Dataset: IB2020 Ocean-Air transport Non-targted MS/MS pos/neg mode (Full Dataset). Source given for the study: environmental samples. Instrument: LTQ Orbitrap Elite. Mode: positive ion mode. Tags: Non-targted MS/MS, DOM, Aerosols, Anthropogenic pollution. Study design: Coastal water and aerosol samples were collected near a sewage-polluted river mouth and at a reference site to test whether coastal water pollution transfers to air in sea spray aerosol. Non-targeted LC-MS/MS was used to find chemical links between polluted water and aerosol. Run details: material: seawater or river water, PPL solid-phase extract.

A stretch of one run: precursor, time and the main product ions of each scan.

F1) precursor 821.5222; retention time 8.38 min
strong (>30%): 821.5189
weak (<5%): 507.2709

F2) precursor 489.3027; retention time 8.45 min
strong (>30%): 489.3030
weak (<5%): 345.1872

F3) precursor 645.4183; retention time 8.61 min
strong (>30%): 645.4153
weak (<5%): 531.3062

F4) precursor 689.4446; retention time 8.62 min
strong (>30%): 689.4408
weak (<5%): 315.2265 327.0692 341.9673 344.2267 632.5352

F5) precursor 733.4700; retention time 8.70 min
strong (>30%): 733.4677
weak (<5%): 523.2722

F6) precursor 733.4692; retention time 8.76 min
strong (>30%): 733.4672
weak (<5%): 437.2317 523.2651 524.2690 591.3316

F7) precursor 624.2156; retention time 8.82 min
strong (>30%): 184.0724
medium (5-30%): 104.1061 263.2350 323.2554 337.2732 355.2799 496.3547 592.3744
weak (<5%): 86.0954 553.6946

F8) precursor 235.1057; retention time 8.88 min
strong (>30%): 151.0385 235.1054
medium (5-30%): 111.0531
weak (<5%): 152.0417

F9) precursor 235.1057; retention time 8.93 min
strong (>30%): 151.0383 235.1053
medium (5-30%): 111.0530
weak (<5%): 179.1059

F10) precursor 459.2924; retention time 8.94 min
strong (>30%): 459.2908
weak (<5%): 315.1765

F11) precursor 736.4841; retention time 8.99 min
strong (>30%): 736.4865
weak (<5%): 67.0052 96.9557 127.1231 150.9836 152.0252 340.7510 382.3100 631.8695

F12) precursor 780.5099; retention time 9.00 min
strong (>30%): 780.5166
medium (5-30%): 76.9736 134.1153 184.0720 198.0010 214.0647 219.1728 287.1332 699.7769 771.0233

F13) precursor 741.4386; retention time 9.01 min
strong (>30%): 741.4357
weak (<5%): 65.9199 133.0238 163.0126 265.8662 280.1223 337.3026 484.0100

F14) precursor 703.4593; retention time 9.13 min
strong (>30%): 703.4564

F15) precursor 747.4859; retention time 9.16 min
strong (>30%): 747.4847
weak (<5%): 419.2244 420.2248 435.2178 717.4659 718.4680 719.4716

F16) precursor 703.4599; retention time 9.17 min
strong (>30%): 703.4605
weak (<5%): 375.1989

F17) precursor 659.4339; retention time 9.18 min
strong (>30%): 659.4327
weak (<5%): 331.1700 347.1648 625.3860 629.4069

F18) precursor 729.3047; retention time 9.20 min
strong (>30%): 367.1126 473.3436 517.3673 601.3884
medium (5-30%): 323.0854 411.1360 435.2150 436.2196 455.1615 649.4482

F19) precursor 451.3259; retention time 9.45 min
strong (>30%): 227.1997

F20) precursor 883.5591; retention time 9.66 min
strong (>30%): 883.5547
weak (<5%): 883.7034 883.7677

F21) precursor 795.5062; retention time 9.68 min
strong (>30%): 795.5037
weak (<5%): 795.6861

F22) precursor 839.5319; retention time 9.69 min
strong (>30%): 839.5290
weak (<5%): 839.6641 839.7282

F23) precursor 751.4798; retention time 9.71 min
strong (>30%): 751.4779

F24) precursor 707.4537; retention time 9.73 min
strong (>30%): 707.4514

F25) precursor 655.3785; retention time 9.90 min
strong (>30%): 527.3523 575.4092 655.3765
medium (5-30%): 455.1627 513.3734 528.3557 576.4131
weak (<5%): 367.1107 411.1365 637.3660

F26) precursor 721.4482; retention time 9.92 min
strong (>30%): 61.0169 210.0037 284.8489 357.3108 497.0237 514.1797 521.2829 536.3675 605.9064 683.0414

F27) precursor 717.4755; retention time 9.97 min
strong (>30%): 716.4596 717.4711

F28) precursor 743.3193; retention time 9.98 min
strong (>30%): 543.2134 663.4609
medium (5-30%): 367.1094 411.1366 455.1604 499.1826 531.3794 601.4264 637.3554 725.4202

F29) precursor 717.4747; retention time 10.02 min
strong (>30%): 717.4716
weak (<5%): 184.0724

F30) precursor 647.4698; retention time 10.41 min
strong (>30%): 647.4670
weak (<5%): 646.4369

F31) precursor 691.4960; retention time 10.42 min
strong (>30%): 691.4934
weak (<5%): 58.9631 72.0583 83.0101 147.0184 410.8940 475.8836 544.3574 556.5475 589.3698

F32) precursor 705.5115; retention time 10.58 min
strong (>30%): 705.5091
weak (<5%): 705.6617

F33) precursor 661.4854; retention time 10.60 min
strong (>30%): 661.4830
weak (<5%): 661.6223

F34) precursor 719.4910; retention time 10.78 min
strong (>30%): 719.5224

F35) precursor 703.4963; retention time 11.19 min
strong (>30%): 703.4998

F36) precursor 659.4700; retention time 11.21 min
strong (>30%): 659.4688

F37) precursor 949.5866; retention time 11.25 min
strong (>30%): 113.0295 152.0231 227.2005 304.2801 337.3067 351.9739 446.1176 451.3494 561.0375 869.8951

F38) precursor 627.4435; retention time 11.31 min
strong (>30%): 627.4410
weak (<5%): 427.2642

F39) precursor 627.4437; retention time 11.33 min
strong (>30%): 627.4415

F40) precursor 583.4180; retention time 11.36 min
strong (>30%): 583.4156

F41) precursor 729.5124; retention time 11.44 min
strong (>30%): 729.5089
weak (<5%): 529.3318

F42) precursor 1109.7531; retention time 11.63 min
strong (>30%): 1109.7448
medium (5-30%): 51.8981 64.9406 91.8848 128.0710 482.2673 514.2119 580.3513 874.2583 1068.6935

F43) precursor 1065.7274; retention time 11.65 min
strong (>30%): 1065.7214
weak (<5%): 821.1624

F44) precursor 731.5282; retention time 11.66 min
strong (>30%): 731.5242
weak (<5%): 731.6848

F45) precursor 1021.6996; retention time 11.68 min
strong (>30%): 1021.6959
weak (<5%): 1021.8811 1021.9617

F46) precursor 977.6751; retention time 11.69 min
strong (>30%): 977.6695
medium (5-30%): 977.8374
weak (<5%): 977.9201

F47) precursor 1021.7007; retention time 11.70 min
strong (>30%): 1021.6942
weak (<5%): 119.8884 149.9929 253.9964 435.2261 612.0489 699.7410 723.0307 791.4945 982.6902

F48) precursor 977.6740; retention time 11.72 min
strong (>30%): 977.6696
weak (<5%): 977.8391 977.9199

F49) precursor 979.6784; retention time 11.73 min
strong (>30%): 977.6685 979.6743
weak (<5%): 977.8383 977.9186

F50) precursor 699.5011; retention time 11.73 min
strong (>30%): 699.4985
weak (<5%): 471.2920 499.3222 527.3537

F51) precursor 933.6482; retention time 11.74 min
strong (>30%): 933.6439
weak (<5%): 933.8032 933.8771

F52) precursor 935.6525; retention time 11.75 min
strong (>30%): 933.6439 935.6499
weak (<5%): 933.8019 933.8774

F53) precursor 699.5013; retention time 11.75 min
strong (>30%): 699.4987
weak (<5%): 471.2907 499.3234 555.3791

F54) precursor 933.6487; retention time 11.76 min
strong (>30%): 933.6396
medium (5-30%): 219.7952 230.8203
weak (<5%): 57.9785 189.9212 319.6788 347.8988

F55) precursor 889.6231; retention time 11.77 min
strong (>30%): 889.6174
weak (<5%): 889.8345

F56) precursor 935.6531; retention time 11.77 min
strong (>30%): 935.6506
medium (5-30%): 933.6495
weak (<5%): 659.3558

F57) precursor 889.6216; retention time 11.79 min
strong (>30%): 889.6177
weak (<5%): 889.8348

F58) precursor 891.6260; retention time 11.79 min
strong (>30%): 889.6182 891.6240

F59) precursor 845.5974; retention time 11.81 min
strong (>30%): 845.5927
weak (<5%): 845.7296 845.7943

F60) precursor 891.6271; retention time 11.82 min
strong (>30%): 890.6216 891.6245

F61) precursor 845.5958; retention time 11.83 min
strong (>30%): 845.5925

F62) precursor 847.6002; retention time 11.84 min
strong (>30%): 845.5925 847.5984

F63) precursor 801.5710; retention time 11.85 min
strong (>30%): 801.5668

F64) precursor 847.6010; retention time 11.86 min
strong (>30%): 845.5911 847.5972

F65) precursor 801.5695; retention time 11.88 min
strong (>30%): 801.5669

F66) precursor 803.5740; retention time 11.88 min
strong (>30%): 801.5662 803.5722
weak (<5%): 801.6940 801.7516

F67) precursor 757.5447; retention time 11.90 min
strong (>30%): 757.5402
weak (<5%): 557.3629

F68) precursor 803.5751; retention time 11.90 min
strong (>30%): 801.5656 803.5715
weak (<5%): 602.3931

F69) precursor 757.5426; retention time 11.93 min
strong (>30%): 757.5399

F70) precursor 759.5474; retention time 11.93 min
strong (>30%): 757.5396 759.5455

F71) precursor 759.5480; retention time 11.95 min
strong (>30%): 757.5399 759.5457

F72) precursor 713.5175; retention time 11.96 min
strong (>30%): 713.5148
weak (<5%): 513.3385

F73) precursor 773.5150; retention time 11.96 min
strong (>30%): 713.5138 773.5067
medium (5-30%): 104.1065 715.5167
weak (<5%): 52.0576 115.1533 183.2312 232.9361 260.0353 409.4371

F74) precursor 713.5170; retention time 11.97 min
strong (>30%): 713.5143
weak (<5%): 713.6706

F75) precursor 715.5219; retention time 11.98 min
strong (>30%): 713.5138 715.5201

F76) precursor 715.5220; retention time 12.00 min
strong (>30%): 715.5196
medium (5-30%): 713.5136

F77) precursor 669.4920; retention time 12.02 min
strong (>30%): 669.4883

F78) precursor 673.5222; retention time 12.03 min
strong (>30%): 673.5173
weak (<5%): 66.0974 98.0285 191.0086 211.2223 294.0254 349.6596 375.4550 409.2680 426.4125

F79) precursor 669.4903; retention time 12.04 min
strong (>30%): 669.4879

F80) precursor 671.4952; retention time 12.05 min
strong (>30%): 670.4910 671.4940
weak (<5%): 670.5880 670.6334 671.5956 671.6365

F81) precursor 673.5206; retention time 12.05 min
strong (>30%): 672.4975 673.5189
weak (<5%): 672.5952 673.6173 673.6627

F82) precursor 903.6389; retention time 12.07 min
strong (>30%): 903.6333
weak (<5%): 669.4945 721.4758

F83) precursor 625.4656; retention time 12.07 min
strong (>30%): 625.4623
weak (<5%): 425.2859

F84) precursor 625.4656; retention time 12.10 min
strong (>30%): 625.4625

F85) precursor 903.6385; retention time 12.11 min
strong (>30%): 903.6323
weak (<5%): 72.0574 233.0616 402.1924 434.2295 517.9459 669.4803 703.4470 704.4570 736.5437

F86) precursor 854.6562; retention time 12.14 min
strong (>30%): 227.1993 241.2149
weak (<5%): 89.0587 133.0858 385.7349 567.5031 625.4235 669.4517

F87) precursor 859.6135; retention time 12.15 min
strong (>30%): 859.6068
weak (<5%): 659.4306 660.4352

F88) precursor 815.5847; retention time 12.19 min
strong (>30%): 815.5814
weak (<5%): 615.4044 616.4090 617.4014 625.4222

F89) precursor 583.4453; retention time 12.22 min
strong (>30%): 583.4459
medium (5-30%): 582.9013
weak (<5%): 582.4412 583.9044

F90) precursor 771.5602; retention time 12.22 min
strong (>30%): 72.9637 209.0384 215.7506 343.9655 474.6719 474.7356 542.7686 627.0353 713.0475 744.4344

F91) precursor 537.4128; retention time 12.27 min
strong (>30%): 537.4101

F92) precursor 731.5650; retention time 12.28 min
strong (>30%): 731.5607
weak (<5%): 730.5358 731.6710 731.7219

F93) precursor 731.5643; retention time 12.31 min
strong (>30%): 731.5603
weak (<5%): 729.5360

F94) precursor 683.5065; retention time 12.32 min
strong (>30%): 683.5029
weak (<5%): 483.3265 484.3282

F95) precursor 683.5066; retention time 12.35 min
strong (>30%): 683.5042
weak (<5%): 483.3278

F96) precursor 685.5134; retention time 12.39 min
strong (>30%): 685.5099
weak (<5%): 483.3249 484.3276 485.3339

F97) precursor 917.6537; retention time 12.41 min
strong (>30%): 917.6473
weak (<5%): 164.8745 184.1241 199.1506 234.0520 458.8023 462.2680 475.4839 581.6060 783.3955

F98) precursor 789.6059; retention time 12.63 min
strong (>30%): 789.6058
weak (<5%): 787.5836

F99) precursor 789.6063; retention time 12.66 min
strong (>30%): 789.6038
weak (<5%): 787.5794

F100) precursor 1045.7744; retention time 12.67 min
strong (>30%): 114.1475 746.5055
medium (5-30%): 78.8972 185.0262 248.0218 388.7397 438.2823 707.1481 734.2354 745.4952
